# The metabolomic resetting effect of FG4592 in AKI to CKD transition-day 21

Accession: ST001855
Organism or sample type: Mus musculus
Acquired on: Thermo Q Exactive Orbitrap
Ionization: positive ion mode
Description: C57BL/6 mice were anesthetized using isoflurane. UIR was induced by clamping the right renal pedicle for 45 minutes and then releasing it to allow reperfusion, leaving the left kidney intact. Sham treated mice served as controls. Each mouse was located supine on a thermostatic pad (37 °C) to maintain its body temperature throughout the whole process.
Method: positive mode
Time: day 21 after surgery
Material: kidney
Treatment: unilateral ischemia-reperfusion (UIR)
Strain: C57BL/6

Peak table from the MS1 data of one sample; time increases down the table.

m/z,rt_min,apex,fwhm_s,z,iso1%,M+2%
138.1,4.08,4.5e5,9,-,-,-
231.2,4.08,4.4e5,7,-,-,-
136.1,4.08,2.9e5,7,-,-,-
152.1,4.08,2.7e5,7,-,-,-
101.1,4.08,2.7e5,48,-,-,-
173.1,4.08,2.1e5,13,-,-,-
150.0,4.11,2.0e6,19,-,-,-
176.0,4.11,1.4e6,9,-,-,-
183.0,4.11,9.1e5,7,-,-,-
133.1,4.11,5.8e5,10,-,-,-
246.1,4.11,5.7e5,24,-,-,-
152.1,4.11,3.5e5,37,-,-,-
169.1,4.11,2.6e5,6,-,-,-
117.1,4.11,2.4e5,18,-,-,-
124.0,4.13,8.3e5,6,-,-,-
83.1,4.13,4.5e5,13,-,-,-
142.1,4.13,2.9e5,40,-,-,-
154.0,4.13,2.9e5,28,-,-,-
154.1,4.13,2.7e5,9,-,-,-
205.1,4.15,2.7e6,21,-,-,-
145.0,4.15,2.6e6,9,-,-,-
199.2,4.15,8.8e5,13,-,-,-
99.1,4.15,4.6e5,18,-,-,-
182.1,4.15,4.5e5,15,-,-,-
160.1,4.15,3.9e5,48,-,-,-
99.0,4.15,3.1e5,18,-,-,-
287.1,4.15,2.6e5,131,-,-,-
155.1,4.15,2.5e5,15,-,-,-
125.1,4.15,2.5e5,27,-,-,-
112.1,4.15,2.0e5,18,-,-,-
127.0,4.18,2.4e6,46,1,12,-
123.1,4.18,2.3e6,21,-,-,-
171.1,4.18,1.9e6,6,-,-,-
218.2,4.18,1.7e6,12,-,-,-
142.0,4.18,9.6e5,124,-,-,-
114.1,4.18,7.5e5,67,-,-,-
156.0,4.18,6.4e5,34,-,-,-
138.1,4.18,5.5e5,31,-,-,-
237.2,4.18,4.8e5,27,-,-,-
158.1,4.18,4.3e5,36,-,-,-
88.0,4.18,3.8e5,25,-,-,-
140.1,4.18,3.8e5,6,-,-,-
137.1,4.18,3.7e5,57,-,-,-
137.1,4.18,3.4e5,10,-,-,-
121.1,4.18,3.0e5,21,-,-,-
148.1,4.18,2.7e5,45,-,-,-
179.1,4.18,2.2e5,22,-,-,-
170.1,4.18,2.1e5,39,-,-,-
145.1,4.20,2.4e6,7,-,-,-
176.0,4.20,1.2e6,6,-,-,-
144.1,4.20,1.0e6,30,-,-,-
153.0,4.20,9.9e5,15,-,-,-
144.1,4.20,8.6e5,35,-,-,-
177.0,4.20,7.6e5,198,-,-,-
155.0,4.20,6.9e5,6,-,-,-
187.1,4.20,3.5e5,7,-,-,-
152.1,4.20,3.0e5,13,-,-,-
204.1,4.20,2.1e5,24,-,-,-
183.0,4.23,8.5e5,6,1,10,18
153.1,4.23,3.5e5,14,-,-,-
140.1,4.23,3.5e5,8,-,-,-
140.0,4.23,3.3e5,13,-,-,-
220.1,4.23,2.6e5,17,-,-,-
135.1,4.23,2.3e5,10,-,-,-
84.1,4.23,2.3e5,14,-,-,-
112.0,4.23,2.3e5,7,-,-,-
159.0,4.25,1.8e6,81,-,-,-
160.0,4.25,8.8e5,21,-,-,-
115.1,4.25,3.0e5,18,-,-,-
314.1,4.25,2.5e5,16,-,-,-
205.1,4.28,2.7e6,6,1,14,4
119.1,4.28,4.7e5,16,-,-,-
201.0,4.28,3.5e5,201,-,-,-
169.1,4.28,3.0e5,33,-,-,-
128.0,4.28,2.3e5,44,-,-,-
128.1,4.30,1.2e6,19,-,-,-
358.1,4.30,8.4e5,14,1,21,-
220.1,4.30,2.5e5,9,-,-,-
155.1,4.30,2.4e5,19,-,-,-
102.1,4.33,1.8e6,22,-,-,-
111.1,4.33,8.4e5,45,-,-,-
194.1,4.33,6.4e5,15,-,-,-
99.1,4.33,4.2e5,15,-,-,-
140.0,4.33,4.2e5,15,-,-,-
182.1,4.33,3.3e5,7,-,-,-
99.0,4.33,2.6e5,17,-,-,-
123.1,4.35,2.1e6,8,-,-,-
171.1,4.35,2.0e6,12,-,-,-
199.2,4.35,9.8e5,21,1,16,8
140.1,4.35,3.8e5,6,-,-,-
187.1,4.35,3.1e5,11,-,-,-
398.1,4.35,2.8e5,13,-,-,-
154.1,4.35,2.8e5,14,-,-,-
262.0,4.35,2.5e5,12,-,-,-
155.0,4.38,5.7e5,6,-,-,-
115.1,4.38,2.7e5,8,-,-,-
129.1,4.40,6.4e5,12,-,-,-
120.1,4.40,4.2e5,13,-,-,-
152.1,4.40,3.0e5,26,-,-,-
163.1,4.40,2.0e5,20,-,-,-
140.1,4.43,3.5e5,16,-,-,-
142.1,4.43,2.6e5,72,-,-,-
392.3,4.43,2.5e5,228,-,-,-
261.1,4.43,2.5e5,15,-,-,-
174.1,4.43,2.2e5,8,-,-,-
211.1,4.43,2.2e5,18,-,-,-
127.0,4.45,2.2e6,9,-,-,-
113.0,4.45,1.9e6,6,-,-,-
126.1,4.45,9.0e5,30,-,-,-
137.1,4.45,4.6e5,17,-,-,-
158.1,4.45,4.5e5,31,-,-,-
152.1,4.45,3.4e5,9,-,-,-
112.1,4.45,2.2e5,85,-,-,-
155.1,4.45,2.2e5,32,-,-,-
117.1,4.45,2.1e5,12,-,-,-
145.1,4.45,2.1e5,35,-,-,-
171.1,4.48,2.0e6,18,1,10,-
143.0,4.48,9.8e5,143,-,-,-
153.0,4.48,9.4e5,24,-,-,-
301.1,4.48,6.6e5,72,-,-,-
138.1,4.48,4.6e5,19,-,-,-
133.1,4.48,4.4e5,12,-,-,-
121.1,4.48,2.9e5,29,-,-,-
100.1,4.48,2.3e5,33,-,-,-
156.1,4.48,2.1e5,21,-,-,-
160.0,4.50,8.9e5,28,-,-,-
194.1,4.50,8.2e5,15,-,-,-
132.0,4.50,6.2e5,27,-,-,-
135.1,4.50,2.2e5,12,-,-,-
127.0,4.53,2.1e6,6,-,-,-
155.0,4.53,6.1e5,7,-,-,-
138.0,4.53,4.4e5,6,-,-,-
153.1,4.53,4.4e5,24,-,-,-
237.1,4.53,4.3e5,17,-,-,-
115.1,4.53,2.7e5,6,-,-,-
205.1,4.55,2.4e6,11,1,14,3
102.1,4.55,1.8e6,10,1,11,-
308.1,4.55,4.6e5,24,-,-,-
140.1,4.55,3.4e5,14,-,-,-
187.1,4.55,2.4e5,9,-,-,-
160.0,4.58,6.9e5,9,-,-,-
99.1,4.58,4.8e5,29,-,-,-
145.0,4.60,2.5e6,18,-,-,-
102.1,4.60,1.0e6,6,-,-,-
120.1,4.60,5.1e5,11,1,15,-
229.2,4.60,3.3e5,12,-,-,-
100.1,4.60,2.6e5,26,-,-,-
117.1,4.60,2.3e5,42,-,-,-
104.1,4.63,1.2e6,29,1,7,-
132.0,4.63,5.4e5,14,-,-,-
160.1,4.63,3.7e5,20,-,-,-
98.1,4.63,2.6e5,33,-,-,-
339.1,4.63,2.6e5,12,-,-,-
127.0,4.65,2.1e6,12,1,12,20
102.1,4.65,1.8e6,9,1,6,-
276.1,4.65,1.7e6,24,-,-,-
194.1,4.65,8.6e5,11,-,-,-
115.0,4.65,5.6e5,21,-,-,-
308.1,4.65,4.9e5,12,-,-,-
120.1,4.65,4.4e5,45,1,17,-
158.1,4.65,4.3e5,23,-,-,-
113.0,4.68,2.3e6,21,-,-,-
102.1,4.68,1.2e6,85,1,8,-
144.1,4.68,1.1e6,15,1,17,-
90.1,4.68,7.3e5,199,-,-,-
156.0,4.68,5.2e5,36,-,-,-
137.1,4.68,3.6e5,4,-,-,-
182.1,4.68,3.4e5,33,-,-,-
307.1,4.68,3.3e5,27,-,-,-
154.1,4.68,2.2e5,15,-,-,-
123.1,4.70,1.7e6,14,-,-,-
132.0,4.70,5.2e5,7,-,-,-
140.1,4.70,3.7e5,17,-,-,-
150.1,4.70,3.1e5,29,-,-,-
99.0,4.70,2.8e5,25,-,-,-
348.1,4.70,2.3e5,9,-,-,-
205.1,4.73,2.8e6,30,1,12,-
262.2,4.73,1.3e6,23,1,12,-
229.2,4.73,6.0e5,7,1,15,-
127.0,4.75,2.1e6,15,1,17,-
123.1,4.75,2.0e6,27,-,-,-
102.1,4.75,1.5e6,4,1,6,-
199.2,4.75,1.0e6,23,-,-,-
119.1,4.75,5.3e5,29,-,-,-
237.2,4.75,4.8e5,27,1,18,-
202.1,4.75,2.0e5,11,-,-,-
196.1,4.78,5.6e5,8,-,-,-
120.1,4.78,4.5e5,9,-,-,-
137.1,4.78,3.7e5,9,-,-,-
115.1,4.78,2.3e5,12,-,-,-
174.1,4.78,2.1e5,42,-,-,-
117.1,4.78,2.0e5,12,-,-,-
237.1,4.80,4.6e5,15,1,18,-
156.1,4.80,3.7e5,33,-,-,-
140.0,4.80,3.5e5,12,-,-,-
139.0,4.80,2.9e5,44,-,-,-
135.1,4.80,2.7e5,24,-,-,-
100.1,4.80,2.4e5,18,-,-,-
168.1,4.80,2.2e5,38,-,-,-
145.0,4.83,2.3e6,9,-,-,-
